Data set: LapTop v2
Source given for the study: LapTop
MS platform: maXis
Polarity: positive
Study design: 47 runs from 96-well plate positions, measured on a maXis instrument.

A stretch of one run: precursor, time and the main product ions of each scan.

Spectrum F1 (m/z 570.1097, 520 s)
ProductMz:
158.9062 158.9662 164.9205 177.0938 195.8990 226.9522 227.1232 257.1123 265.9600 271.2396 301.2013 317.1654 329.2105 362.9289 486.4401 496.3317 505.4049 565.9263 567.3958 567.4343 568.3936 568.4418
RelativeIntensity:
34 70 37 38 38 100 46 41 35 43 39 37 48 34 34 34 53 39 54 37 43 34

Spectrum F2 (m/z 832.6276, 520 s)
ProductMz:
185.1351 214.1168 226.9579 251.9707 307.1944 375.9348 547.4133 548.3814 575.3566 592.1953 629.4540 631.3115 676.9196 684.9680 764.5647 765.5728 766.5575 829.6121 830.5390 830.6086 830.7961 832.6211
RelativeIntensity:
13 13 18 13 13 13 13 15 16 13 13 14 13 15 100 44 28 13 16 35 14 78

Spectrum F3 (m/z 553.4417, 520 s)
ProductMz:
142.9465 144.8958 158.9587 189.1201 201.0169 216.9250 263.1978 264.1996 273.1521 277.1830 289.0504 301.1740 312.1772 313.1817 314.1835 316.1895 336.2963 437.2853 485.3522 511.2745 550.6144 551.2160
RelativeIntensity:
4 4 4 4 4 4 12 4 4 4 4 5 4 100 33 5 4 4 6 4 10 6

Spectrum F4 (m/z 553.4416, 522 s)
ProductMz:
92.9094 142.9403 144.9267 151.1150 161.1345 194.9673 205.0827 263.1969 267.0079 273.1587 309.1696 313.1786 313.2258 314.1876 315.1820 381.3016 385.2014 404.8667 427.0039 472.3370 550.6287 551.4684
RelativeIntensity:
10 9 10 11 9 9 10 20 11 9 9 100 11 26 18 10 10 9 9 10 15 14

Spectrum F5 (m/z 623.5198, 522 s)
ProductMz:
70.9493 71.0163 175.1616 179.1023 211.1008 239.1330 241.2409 281.1663 306.1212 315.1573 336.9269 337.1131 338.2642 343.1938 407.7808 433.3513 575.3542 609.6153 619.9200 620.4633 621.4528 621.5269
RelativeIntensity:
8 9 9 8 14 9 8 8 8 11 8 8 9 9 10 10 9 8 8 12 100 17

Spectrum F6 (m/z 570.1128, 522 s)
ProductMz:
88.9184 111.0512 158.9639 158.9935 217.1180 226.9541 287.1665 294.9386 298.9203 311.0605 325.2080 327.2480 336.3541 337.1021 365.0942 499.3654 525.4031 531.7534 560.9169 565.0123 566.9047 568.4103
RelativeIntensity:
31 31 63 34 34 100 43 30 30 33 31 34 34 31 38 38 31 33 43 30 35 77

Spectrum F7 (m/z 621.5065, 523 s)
ProductMz:
109.0672 109.1191 129.9906 157.0985 164.9223 197.9831 209.1205 211.0930 213.1164 226.9758 240.1271 317.1645 320.1890 332.2056 333.1523 341.1705 361.2341 363.2119 433.3449 435.3528 482.3335 619.4619
RelativeIntensity:
22 27 24 20 43 21 23 100 41 21 20 31 25 20 22 36 35 21 43 21 20 73

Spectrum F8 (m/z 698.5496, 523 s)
ProductMz:
197.9803 226.9501 362.9278 399.2220 415.2016 417.2241 418.2242 419.2361 430.9180 466.6922 511.4307 616.4637 629.4794 635.4886 673.1204 680.7155 686.9295 695.9771 696.4971 696.5499 696.7090 697.0060
RelativeIntensity:
26 100 59 26 43 45 40 27 40 31 28 26 27 28 26 26 30 35 33 52 27 31

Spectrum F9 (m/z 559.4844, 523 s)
ProductMz:
117.0737 131.0919 151.1150 157.0985 172.9972 177.0800 178.0340 205.1624 252.8830 260.7444 261.1474 262.1507 275.1638 276.1691 276.2099 282.2876 283.1201 303.1914 325.2365 407.2628 413.2722 557.8878
RelativeIntensity:
13 9 10 9 11 10 10 10 10 13 24 18 100 29 10 14 12 14 11 11 9 10

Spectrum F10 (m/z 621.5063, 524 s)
ProductMz:
128.1172 142.9388 164.9190 209.1147 211.0956 261.0945 261.1459 335.1757 341.1646 341.2255 366.9010 369.2625 411.3622 433.3410 434.3475 495.3339 597.3584 597.9564 616.6710 618.4401 618.9464 619.4575
RelativeIntensity:
20 29 29 20 43 19 21 36 23 19 20 28 28 51 23 24 22 24 21 23 21 100

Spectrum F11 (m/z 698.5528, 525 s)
ProductMz:
173.1591 214.1559 226.9523 267.1897 301.1969 320.2422 344.2443 362.9275 417.2290 419.7084 429.3655 430.9152 445.2566 459.3829 498.9000 633.4689 660.6157 666.4659 691.9261 695.5338 696.1433 696.4883
RelativeIntensity:
31 25 100 25 26 28 27 28 89 24 24 28 27 29 36 34 26 31 26 44 39 41

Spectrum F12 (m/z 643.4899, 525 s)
ProductMz:
129.9891 164.9214 193.0891 215.1037 232.0973 233.0757 234.0785 270.2497 315.1561 333.1665 334.1780 341.1227 345.2066 359.1814 361.2314 385.2392 386.2225 387.2122 388.2435 488.0363 610.9315 641.4793
RelativeIntensity:
28 88 18 20 19 100 51 23 24 28 32 22 24 31 23 49 33 25 22 21 19 50

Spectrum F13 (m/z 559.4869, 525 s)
ProductMz:
115.0897 123.1206 158.9709 167.1158 175.1509 199.8846 200.1180 222.9790 238.2879 249.1496 259.1221 275.1606 275.1949 276.1631 279.1590 287.2000 288.1174 301.1866 365.1320 411.3533 505.3239 512.3079
RelativeIntensity:
13 11 14 10 12 13 11 10 11 11 13 100 10 26 13 12 10 19 13 11 11 11

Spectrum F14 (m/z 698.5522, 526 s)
ProductMz:
158.9648 226.9510 239.1378 305.1466 318.1700 362.9243 415.2987 416.2089 417.2221 430.9164 561.4069 571.2336 631.4574 632.4974 660.4251 684.5944 688.2935 690.8209 695.5248 696.4697 696.5384 696.9576
RelativeIntensity:
28 100 24 25 34 37 31 31 89 25 29 25 27 32 27 24 25 34 48 34 48 35

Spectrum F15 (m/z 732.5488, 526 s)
ProductMz:
226.9485 362.9439 430.9139 525.3829 562.0599 644.4236 697.5060 697.9697 698.4845 698.9845 699.4885 699.9927 701.0051 715.9844 728.5117 729.1904 729.5259 729.6254 730.0076 730.5211 730.5912 730.9606
RelativeIntensity:
15 10 16 12 10 10 14 14 100 88 50 29 11 10 13 16 31 12 16 38 16 17

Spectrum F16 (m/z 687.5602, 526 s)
ProductMz:
164.9194 173.1525 214.1538 233.1733 261.1419 309.1719 377.2284 379.2499 389.2226 401.2289 402.2345 403.2388 543.3836 650.4874 670.5771 683.4605 683.9601 684.4769 685.4420 685.5028 685.7579 685.9441
RelativeIntensity:
19 12 12 9 10 9 9 11 9 25 23 14 13 9 10 12 21 21 100 81 11 9

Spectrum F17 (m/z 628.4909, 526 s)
ProductMz:
148.9467 197.9684 210.1505 217.9469 219.0573 265.7347 265.9973 279.2014 291.1216 317.1693 345.2013 365.1228 412.3941 491.4013 502.2962 557.4822 609.7358 621.4734 625.2466 625.4313 626.4278 626.9334
RelativeIntensity:
33 24 24 24 26 25 25 25 24 100 54 46 24 24 28 24 26 30 25 50 68 30

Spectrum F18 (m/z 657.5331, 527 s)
ProductMz:
158.9689 195.1026 199.2267 211.9850 291.1590 347.2238 362.9284 365.1271 373.2116 401.2313 401.2714 402.2303 403.2426 527.3858 590.4800 610.0895 616.4716 653.4476 654.4713 654.5386 655.4525 655.5045
RelativeIntensity:
13 12 14 11 14 11 16 20 12 100 11 41 36 12 13 14 12 14 15 18 42 33

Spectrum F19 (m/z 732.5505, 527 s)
ProductMz:
90.9755 221.9220 226.9540 265.9616 399.7710 446.2513 475.3108 647.7806 661.4412 697.9899 698.4829 698.9858 699.4887 699.9913 700.5330 723.6204 729.5200 730.0167 730.1827 730.5355 730.6092 731.0496
RelativeIntensity:
3 4 10 4 4 4 4 4 3 6 100 50 27 9 4 4 10 4 4 15 4 5

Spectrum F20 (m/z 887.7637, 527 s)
ProductMz:
191.1028 333.2014 365.1406 417.2169 434.3181 450.2003 461.2287 546.4216 599.4327 628.3819 629.3912 631.4258 632.4070 633.4060 772.5588 789.5309 820.6412 883.6121 884.5137 884.6309 885.6234 885.6409
RelativeIntensity:
28 27 54 39 31 27 33 28 39 38 28 87 60 43 30 40 45 39 27 43 43 100

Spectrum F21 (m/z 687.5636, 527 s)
ProductMz:
115.1126 173.1508 214.1500 227.9265 231.1982 271.9170 272.1931 311.2201 371.2442 379.2342 401.2233 402.2296 403.2381 429.2948 620.4691 683.4624 683.4776 683.9717 684.4714 685.4365 685.4954 686.0031
RelativeIntensity:
18 27 12 14 14 24 12 19 13 12 64 33 42 14 12 22 35 17 57 100 94 16

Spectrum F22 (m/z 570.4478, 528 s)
ProductMz:
95.0914 129.9938 135.1359 155.9632 158.9649 173.0719 226.9530 233.1091 240.9555 261.1408 265.9709 287.1931 289.1774 294.9642 319.1882 328.2434 334.6803 384.3333 437.2820 548.9919 567.4461 568.7874
RelativeIntensity:
42 33 38 32 35 39 64 34 32 100 34 35 41 37 42 39 33 33 35 42 47 33

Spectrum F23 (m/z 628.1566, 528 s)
ProductMz:
158.9776 223.1115 226.9520 317.1686 319.1722 330.0834 345.2030 346.2131 347.2150 372.2417 373.2223 438.3098 448.3962 491.9471 563.4551 608.7285 624.4316 624.7284 625.4040 625.4608 626.3995 626.4569
RelativeIntensity:
25 25 54 36 30 24 100 32 33 23 23 25 23 25 38 26 28 26 23 48 24 27

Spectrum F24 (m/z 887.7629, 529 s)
ProductMz:
164.9197 197.9788 216.9239 226.9542 233.0792 271.9131 275.1790 365.1381 366.1348 455.2883 601.3411 605.3688 628.3833 629.3912 630.4058 631.4141 632.4913 633.4227 647.4545 884.5709 884.6340 885.6191
RelativeIntensity:
52 67 61 66 43 43 57 43 46 60 57 84 48 76 51 64 43 46 42 45 100 83

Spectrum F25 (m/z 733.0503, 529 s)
ProductMz:
158.9627 215.1410 226.9526 362.9250 390.8524 477.2837 532.3616 616.4372 648.4807 663.5411 686.4793 698.4875 698.9846 699.4886 699.9910 700.4738 729.5286 729.6105 730.0822 730.5303 731.0300 731.5303
RelativeIntensity:
5 4 10 6 4 4 4 4 4 5 6 100 78 40 11 7 16 5 4 8 6 12

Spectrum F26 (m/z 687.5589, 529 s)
ProductMz:
115.1099 153.8475 173.1528 174.1633 214.1568 233.2645 255.1588 271.9172 387.2909 401.2280 403.2549 543.3809 545.3974 617.4105 617.4950 622.4158 683.4578 683.4966 683.9559 684.4703 685.4340 685.4920
RelativeIntensity:
20 19 38 19 28 19 28 29 30 59 30 22 20 19 19 21 20 21 34 31 100 67

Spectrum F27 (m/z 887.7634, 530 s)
ProductMz:
167.0769 208.0115 226.9508 299.1361 365.2376 423.2676 544.4184 629.3163 629.3780 631.4153 632.4309 633.4388 643.4928 685.5181 732.4811 748.0467 824.6201 844.1082 884.6608 885.0914 885.5893 885.6379
RelativeIntensity:
27 24 100 25 24 27 32 27 25 46 29 31 25 36 26 46 25 24 35 31 53 49

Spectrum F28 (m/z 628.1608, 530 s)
ProductMz:
185.1261 217.0822 252.8761 291.9026 303.1805 314.2876 319.1963 341.2065 343.2187 345.1991 347.2169 373.2333 375.2894 467.2928 486.3494 586.8813 593.9164 609.4488 612.5140 625.4431 626.0680 626.4829
RelativeIntensity:
39 34 34 44 36 34 37 36 40 75 100 42 36 39 40 34 36 39 36 36 42 59

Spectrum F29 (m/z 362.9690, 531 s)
ProductMz:
158.9206 158.9632 163.0736 189.1989 214.1276 226.9536 227.9563 243.0978 246.8758 249.0998 254.1144 265.1327 276.1006 295.1534 307.1898 308.3829 318.1707 320.1851 325.2003 347.3650 361.1709 361.2363
RelativeIntensity:
28 100 34 40 29 88 52 57 26 32 35 26 31 26 35 29 31 27 36 26 31 70

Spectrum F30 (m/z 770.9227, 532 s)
ProductMz:
126.0012 158.9693 226.9526 265.9583 269.7211 362.9283 391.9091 395.3716 417.3324 430.9169 485.3131 486.3076 498.9056 501.2804 507.7807 568.4579 639.4180 686.8246 698.9969 699.5009 767.5909 768.5991
RelativeIntensity:
16 13 100 18 16 63 17 13 14 28 16 15 24 17 14 15 16 13 17 20 44 39

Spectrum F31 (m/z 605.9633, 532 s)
ProductMz:
81.0970 129.9892 200.9580 222.8512 226.9473 265.9643 293.2127 293.2535 311.1513 319.1834 320.1939 333.7511 347.2272 405.0182 572.4189 602.3110 602.4204 602.9001 603.4532 603.9260 604.4023 604.4603
RelativeIntensity:
16 20 17 14 25 39 16 15 18 89 41 14 21 14 16 15 16 17 100 19 20 40

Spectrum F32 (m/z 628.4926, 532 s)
ProductMz:
162.1380 248.7917 265.9622 296.1997 317.1731 341.3593 345.2105 347.2183 373.2324 393.3654 513.3658 517.3791 565.3519 609.0696 623.0621 623.3302 624.4428 624.4746 625.4631 625.9818 626.4700 626.5156
RelativeIntensity:
27 27 36 27 41 30 100 58 30 30 31 30 26 27 27 26 52 37 86 31 38 25

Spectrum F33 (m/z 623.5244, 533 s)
ProductMz:
91.0515 95.0837 109.1042 131.0853 146.1039 149.1409 159.1191 172.1291 191.1811 197.9768 211.0959 212.0965 255.2099 311.3014 340.3576 341.2077 395.3711 396.3684 585.2246 611.4752 619.4375 621.4612
RelativeIntensity:
11 11 13 15 12 12 19 13 11 11 100 17 18 12 15 15 28 19 12 12 12 16

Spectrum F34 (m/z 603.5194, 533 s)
ProductMz:
119.0850 128.9510 129.9908 197.9758 219.0553 226.9630 253.1700 263.1284 265.9574 289.1807 315.1551 317.1726 318.1653 319.1882 320.1921 327.0166 345.1994 560.2651 590.0306 601.4205 601.4643 601.4819
RelativeIntensity:
8 7 19 6 8 8 7 6 18 7 6 7 7 100 16 7 7 6 7 12 8 8

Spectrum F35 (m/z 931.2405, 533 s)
ProductMz:
197.8174 206.2055 226.9502 265.9626 298.1461 319.9389 323.0444 408.2090 418.2703 447.3912 569.8133 572.4175 681.9537 690.4497 859.6034 895.7679 926.7415 927.6314 927.6982 928.6456 928.7112 929.6683
RelativeIntensity:
16 16 25 21 17 16 15 16 18 17 18 16 18 16 16 16 21 23 70 45 42 100

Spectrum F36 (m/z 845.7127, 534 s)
ProductMz:
226.9527 228.1779 233.0751 279.1748 355.1308 403.3621 559.3430 560.3219 563.3457 587.3412 587.4083 645.4323 646.4398 825.0693 839.3071 841.5558 841.6063 841.6622 842.5640 843.5924 843.7314 844.0891
RelativeIntensity:
7 5 8 5 5 5 5 6 5 6 6 11 5 5 5 7 5 6 7 100 5 32

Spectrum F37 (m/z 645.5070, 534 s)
ProductMz:
148.8812 211.0885 212.1212 225.1155 233.0774 233.8510 234.0759 277.1750 304.9711 346.0573 361.1898 363.2109 389.2371 418.9499 449.3494 523.3249 579.4442 609.9324 628.7650 641.4056 643.4460 643.4827
RelativeIntensity:
13 12 13 12 100 13 39 14 21 13 27 16 17 12 14 14 12 12 13 13 24 22

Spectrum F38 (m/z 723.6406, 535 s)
ProductMz:
226.9122 247.0535 253.0879 262.2459 265.9605 546.5301 567.2863 585.4413 587.4688 601.4252 634.8893 655.4771 673.9751 677.4747 685.4426 702.1250 706.1670 719.5569 720.5161 721.0994 721.5129 721.5522
RelativeIntensity:
29 29 39 88 40 41 33 58 33 30 34 38 32 30 82 34 31 44 34 30 81 100

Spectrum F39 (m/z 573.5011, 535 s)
ProductMz:
105.0666 109.0997 131.9814 133.1055 137.1390 138.1024 147.1205 157.1010 185.1347 206.1548 218.2445 261.1445 262.1469 315.1668 327.3127 331.0251 337.0911 362.9315 372.1529 411.3656 570.7117 571.0739
RelativeIntensity:
11 14 12 19 13 10 12 24 12 11 12 100 25 12 12 11 11 11 11 42 13 25

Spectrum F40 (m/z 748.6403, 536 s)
ProductMz:
93.0628 151.0465 158.9626 197.9813 226.9488 251.0949 267.1606 269.1045 343.2932 362.9278 367.1450 475.2672 510.3162 698.1650 709.3740 711.3931 714.5272 744.0217 744.5566 745.5317 746.0537 746.5341
RelativeIntensity:
22 24 44 29 30 31 26 35 26 26 22 26 27 25 100 43 30 26 34 65 25 27

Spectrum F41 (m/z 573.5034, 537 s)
ProductMz:
105.0692 121.1031 145.0963 157.1006 159.1235 198.1421 211.1551 221.1649 231.0951 233.1128 261.1464 262.1472 289.1734 321.2281 375.2238 410.9984 411.3562 412.3567 413.3602 570.4026 570.7246 571.0640
RelativeIntensity:
13 13 13 14 12 15 17 14 16 13 100 19 20 13 12 13 58 23 22 29 15 15

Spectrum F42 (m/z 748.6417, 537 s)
ProductMz:
177.0084 216.1047 226.9469 287.2365 295.1734 335.2345 376.3301 465.2917 473.1485 609.4123 693.3900 709.3857 710.3776 712.9741 725.5229 744.5645 745.5250 745.5438 745.5649 746.5426 746.5866 747.0207
RelativeIntensity:
32 35 51 34 34 34 35 37 55 34 35 100 57 32 37 74 51 57 38 61 43 48

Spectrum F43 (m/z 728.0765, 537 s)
ProductMz:
158.9694 217.0793 226.9543 262.2541 265.9566 280.2611 284.3085 546.5182 593.4518 594.4465 657.4655 662.4547 685.4312 686.4477 698.4819 708.5754 724.5771 725.1640 725.5038 725.5594 726.1173 726.5038
RelativeIntensity:
16 11 18 43 11 26 13 18 26 19 13 16 27 13 27 24 20 17 28 35 13 100

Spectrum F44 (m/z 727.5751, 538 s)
ProductMz:
226.9468 262.2495 263.2527 265.9632 401.2273 417.2132 593.4293 595.4524 659.4655 685.4315 698.4714 705.8348 706.4901 723.5677 724.5775 724.8292 724.9867 725.1674 725.4381 725.5083 725.5665 725.8367
RelativeIntensity:
31 60 35 27 39 42 27 30 42 42 27 29 27 41 46 100 56 46 31 40 32 33

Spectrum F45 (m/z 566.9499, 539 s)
ProductMz:
156.9508 158.9634 193.1962 213.0545 215.0678 216.9177 218.9109 226.9544 227.9528 228.9654 265.9581 267.2667 285.1435 321.1989 329.1991 362.9179 394.3508 430.9062 516.8528 563.4237 564.4296 565.4359
RelativeIntensity:
8 46 8 9 10 9 10 100 8 9 19 8 8 11 9 24 8 14 8 18 16 20

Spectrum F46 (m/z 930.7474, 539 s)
ProductMz:
157.1228 167.1023 189.0424 226.9558 249.1423 265.9634 270.9790 289.1432 365.1267 420.8890 551.3619 659.9390 671.3388 686.5253 692.4518 925.5605 926.6288 926.6716 926.8886 927.7047 928.6656 928.7131
RelativeIntensity:
30 31 28 58 31 61 48 39 27 27 32 28 33 28 27 32 55 37 32 96 100 93

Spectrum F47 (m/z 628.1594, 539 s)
ProductMz:
183.0617 197.9906 217.0818 226.9598 265.9517 275.1918 293.2083 317.1712 331.1829 343.2193 357.2021 361.2334 365.1417 546.3538 582.0534 595.3893 609.3964 609.4308 609.6714 624.7687 624.9302 625.5072
RelativeIntensity:
51 43 67 51 50 45 56 77 63 47 55 100 60 70 60 43 49 46 46 44 51 55

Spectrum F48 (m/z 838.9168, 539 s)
ProductMz:
207.1401 226.9510 265.1027 265.9620 294.9392 313.2119 362.9258 401.9372 430.9166 431.9373 498.8930 505.2325 515.3350 560.2552 566.8832 634.8742 770.8271 773.5768 816.5403 835.6108 836.0682 837.0669
RelativeIntensity:
20 88 22 39 48 19 100 26 63 23 28 20 19 21 40 23 18 24 22 25 27 21

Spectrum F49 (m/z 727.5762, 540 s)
ProductMz:
158.9629 226.9502 352.8936 417.2155 448.0941 494.8105 520.4085 680.7239 685.4263 686.4675 702.1409 705.5142 705.8267 706.1807 723.5633 724.0148 724.5473 724.8317 725.1714 725.5154 725.8351 725.9991
RelativeIntensity:
22 22 26 23 22 20 19 20 81 23 19 25 31 21 37 32 20 63 74 100 19 23

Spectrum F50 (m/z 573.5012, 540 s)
ProductMz:
107.1050 120.0767 193.0859 249.1552 261.1481 262.1451 275.1675 279.1550 289.1784 301.1409 337.1074 371.1440 389.2737 435.2520 489.3979 508.4004 544.2185 557.4119 570.0367 570.5876 570.7111 571.3763
RelativeIntensity:
16 16 16 22 100 59 30 16 24 19 29 17 21 19 17 18 20 19 17 17 16 29

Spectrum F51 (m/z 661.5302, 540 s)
ProductMz:
153.0863 184.8880 189.0553 207.0642 225.0736 226.0862 243.1372 249.1114 267.1575 313.2026 375.2519 377.2335 393.2632 403.2452 404.2411 433.3292 437.2166 448.3004 490.3060 552.4138 658.5342 659.4899
RelativeIntensity:
26 38 32 33 44 33 26 49 26 26 26 41 34 79 34 35 27 25 31 26 35 100

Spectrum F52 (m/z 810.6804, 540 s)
ProductMz:
129.9866 158.9671 177.9830 197.9703 226.9523 265.9648 307.9948 441.3260 501.2750 648.5590 660.4969 727.5145 744.5097 756.0297 773.5645 778.5369 783.5370 792.8273 796.5888 798.5488 807.5299 807.6013
RelativeIntensity:
67 60 40 49 100 89 40 48 47 42 43 64 58 42 68 50 42 44 42 42 45 45

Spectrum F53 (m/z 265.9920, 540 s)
ProductMz:
123.0121 129.9905 151.1243 170.9182 201.8908 205.1390 219.8390 229.8603 235.0995 239.1568 243.8291 248.1236 249.1442 264.1585
RelativeIntensity:
39 30 46 35 46 45 25 34 19 27 37 38 100 27

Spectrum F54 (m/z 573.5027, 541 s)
ProductMz:
116.9982 121.0988 129.9875 133.0983 197.9840 226.8406 226.9511 233.0796 261.1466 261.1826 262.1520 264.1718 275.1692 276.1646 279.1587 291.1915 304.9839 412.3645 507.3983 519.3572 570.0612 571.7146
RelativeIntensity:
15 13 27 13 23 15 13 13 100 19 16 13 37 20 13 15 14 13 19 14 16 18

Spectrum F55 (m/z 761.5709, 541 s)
ProductMz:
226.9517 265.9625 281.1490 354.8954 464.7346 505.3501 616.7491 703.7181 727.4521 727.5069 727.7692 728.0093 728.5092 729.0151 729.5237 757.5735 758.5433 758.5851 759.0519 759.5346 759.5886 760.0477
RelativeIntensity:
15 7 7 7 8 9 7 7 7 100 7 69 23 11 11 9 13 13 8 17 10 9

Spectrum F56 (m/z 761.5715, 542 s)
ProductMz:
132.9905 158.9658 226.9474 227.9831 243.9456 352.9026 354.9012 556.9056 724.0027 726.2464 727.4111 727.5082 727.5820 728.0101 728.5126 729.0135 729.5018 753.5339 757.5721 758.5724 759.5688 760.0504
RelativeIntensity:
7 8 7 8 7 10 7 7 7 7 8 93 8 100 27 12 7 8 21 21 29 11

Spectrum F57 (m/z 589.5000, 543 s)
ProductMz:
107.0845 129.9875 149.0950 163.1497 184.9801 217.1204 282.2938 287.1558 294.2451 304.9804 307.2000 317.2029 333.1966 362.9422 389.2549 467.3150 521.4178 551.3073 575.2671 587.4255 587.4607 587.5422
RelativeIntensity:
46 46 58 46 46 54 53 72 47 49 54 46 51 61 54 58 58 52 61 47 58 100

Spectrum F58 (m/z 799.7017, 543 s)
ProductMz:
155.0834 158.9643 196.1153 226.9533 256.1884 265.9600 274.7012 322.3983 395.4780 429.2949 471.3049 514.8262 516.3163 543.3885 589.4380 641.4568 727.4960 764.5238 795.6432 796.5887 797.5717 797.6159
RelativeIntensity:
42 52 39 66 39 39 43 43 45 43 44 42 45 50 40 45 77 41 52 56 100 58

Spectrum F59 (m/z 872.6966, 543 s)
ProductMz:
226.9545 294.9329 335.1873 362.9309 393.9057 401.9527 421.2288 430.9073 469.9424 559.5049 689.4636 750.8669 770.8441 805.5675 841.9492 858.0547 868.6201 869.2634 869.6652 869.8154 870.6086 870.6520
RelativeIntensity:
49 23 29 41 31 22 22 33 22 34 22 24 28 27 23 21 27 43 100 26 24 100

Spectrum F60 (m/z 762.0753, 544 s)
ProductMz:
195.1082 226.9516 279.1450 421.2335 430.9214 577.3716 590.7265 656.5216 658.4541 680.1064 727.5084 728.0073 728.5079 729.0067 729.5040 731.5026 733.5049 758.5558 759.5461 760.0281 760.0787 760.5444
RelativeIntensity:
5 14 5 6 7 5 5 7 8 5 100 93 41 11 8 6 6 9 17 5 7 22

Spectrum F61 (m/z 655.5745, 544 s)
ProductMz:
113.0590 152.0767 225.1035 226.9501 291.1590 323.0802 333.1658 338.1094 345.2005 355.1796 359.2103 361.2336 371.2411 373.2117 375.2179 401.2802 417.3234 589.3885 609.3972 618.0774 628.4131 629.0913
RelativeIntensity:
43 43 70 65 40 44 40 46 100 56 43 52 41 43 53 54 44 45 42 42 43 42

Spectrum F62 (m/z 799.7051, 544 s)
ProductMz:
158.9644 226.9498 317.1733 320.8644 362.9221 384.2523 397.0015 451.1933 499.2659 517.2649 545.3552 564.1599 599.9160 728.5176 733.5626 765.0397 775.4871 795.5549 796.5308 796.5966 796.8596 797.5874
RelativeIntensity:
40 100 30 38 39 28 31 31 28 30 42 31 34 31 30 33 31 35 32 39 30 32

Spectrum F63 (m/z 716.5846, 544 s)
ProductMz:
82.9301 117.0948 166.8558 173.1543 214.1546 226.9521 240.9622 265.9876 278.1558 301.2119 304.9695 403.2584 431.2731 653.1224 663.5030 691.7620 700.2240 712.5018 712.9905 713.5446 713.9580 714.5450
RelativeIntensity:
22 23 24 45 25 72 22 24 22 22 32 27 31 26 25 23 26 34 39 100 23 61
